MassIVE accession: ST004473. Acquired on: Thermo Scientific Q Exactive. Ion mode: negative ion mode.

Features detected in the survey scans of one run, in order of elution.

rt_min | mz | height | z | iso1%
3.53 | 309.280 | 4.4e4 | - | -
3.53 | 177.092 | 4.0e4 | - | -
3.54 | 169.077 | 1.1e5 | - | -
3.54 | 336.899 | 8.8e4 | - | -
3.54 | 211.036 | 7.7e4 | - | -
3.54 | 300.968 | 4.4e4 | - | -
3.54 | 225.140 | 4.4e4 | - | -
3.54 | 425.364 | 3.7e4 | - | -
3.55 | 143.990 | 1.9e5 | - | -
3.55 | 86.025 | 7.4e4 | - | -
3.55 | 74.024 | 6.3e4 | - | -
3.56 | 169.041 | 7.6e4 | - | -
3.56 | 283.113 | 6.1e4 | - | -
3.57 | 315.254 | 8.7e4 | - | -
3.57 | 92.025 | 5.3e4 | - | -
3.58 | 239.202 | 1.2e5 | - | -
3.58 | 314.130 | 8.6e4 | - | -
3.59 | 297.104 | 3.9e4 | - | -
3.60 | 249.150 | 3.6e4 | - | -
3.61 | 255.362 | 1.3e5 | - | -
3.61 | 137.987 | 7.1e4 | - | -
3.61 | 87.003 | 4.7e4 | - | -
3.61 | 197.097 | 4.0e4 | - | -
3.61 | 277.181 | 3.8e4 | - | -
3.62 | 264.009 | 1.4e5 | - | -
3.62 | 236.106 | 7.7e4 | - | -
3.62 | 383.317 | 3.5e4 | - | -
3.63 | 329.153 | 4.9e4 | - | -
3.64 | 143.990 | 1.0e5 | - | -
3.64 | 255.103 | 1.0e5 | - | -
3.64 | 397.333 | 4.5e4 | - | -
3.65 | 255.365 | 1.1e5 | - | -
3.65 | 181.018 | 6.9e4 | - | -
3.65 | 127.077 | 5.7e4 | - | -
3.66 | 242.221 | 1.3e5 | - | -
3.66 | 122.025 | 4.7e4 | - | -
3.67 | 314.906 | 8.3e4 | - | -
3.67 | 221.155 | 6.4e4 | - | -
3.67 | 311.912 | 4.8e4 | - | -
3.68 | 183.066 | 6.9e4 | - | -
3.68 | 116.074 | 3.5e4 | - | -
3.69 | 94.951 | 5.5e4 | - | -
3.70 | 119.035 | 5.6e4 | - | -
3.71 | 225.186 | 1.2e5 | - | -
3.72 | 228.205 | 1.9e5 | - | -
3.72 | 157.053 | 1.1e5 | - | -
3.72 | 144.101 | 9.3e4 | - | -
3.72 | 255.363 | 8.1e4 | - | -
3.72 | 369.301 | 4.3e4 | - | -
3.73 | 118.030 | 1.2e5 | - | -
3.73 | 74.024 | 5.0e4 | - | -
3.74 | 191.108 | 9.9e4 | - | -
3.77 | 213.186 | 1.7e5 | 1 | 15
3.78 | 249.052 | 2.1e5 | 1 | 16
3.78 | 181.077 | 9.5e4 | - | -
3.78 | 313.079 | 5.1e4 | - | -
3.78 | 341.270 | 3.5e4 | - | -
3.79 | 397.352 | 4.5e4 | - | -
3.79 | 159.001 | 3.8e4 | - | -
3.79 | 136.017 | 3.7e4 | - | -
3.80 | 143.991 | 6.0e4 | - | -
3.80 | 94.951 | 4.1e4 | - | -
3.81 | 158.125 | 3.9e5 | - | -
3.82 | 459.327 | 3.8e4 | - | -
3.82 | 133.077 | 3.6e4 | - | -
3.83 | 153.031 | 5.0e4 | - | -
3.85 | 239.060 | 1.4e5 | - | -
3.85 | 401.088 | 8.8e4 | 1 | 25
3.85 | 339.928 | 6.2e4 | - | -
3.85 | 214.109 | 6.1e4 | - | -
3.85 | 357.938 | 4.9e4 | - | -
3.85 | 149.010 | 3.4e4 | - | -
3.86 | 165.041 | 1.3e5 | - | -
3.86 | 512.269 | 5.9e4 | - | -
3.87 | 683.584 | 5.4e4 | - | -
3.87 | 168.030 | 4.8e4 | - | -
3.87 | 298.247 | 4.2e4 | - | -
3.88 | 113.055 | 2.9e5 | - | -
3.88 | 187.098 | 9.3e4 | - | -
3.88 | 145.087 | 7.3e4 | - | -
3.88 | 282.073 | 3.6e4 | - | -
3.88 | 346.260 | 3.4e4 | - | -
3.89 | 186.104 | 1.5e5 | - | -
3.89 | 179.035 | 1.1e5 | - | -
3.89 | 205.160 | 1.1e5 | - | -
3.89 | 395.390 | 3.8e4 | - | -
3.90 | 158.125 | 2.4e5 | - | -
3.90 | 241.073 | 1.4e5 | 1 | 15
3.90 | 121.944 | 1.4e5 | - | -
3.90 | 182.046 | 8.4e4 | - | -
3.90 | 158.956 | 6.1e4 | - | -
3.90 | 145.051 | 3.8e4 | - | -
3.91 | 157.998 | 2.9e5 | 1 | 11
3.91 | 337.312 | 4.3e4 | - | -
3.92 | 119.947 | 4.1e5 | - | -
3.92 | 159.056 | 4.0e5 | 1 | 12
3.92 | 248.974 | 1.8e5 | - | -
3.92 | 312.909 | 1.7e5 | 1 | 26
3.92 | 396.349 | 1.7e5 | - | -
3.92 | 339.327 | 4.3e4 | - | -
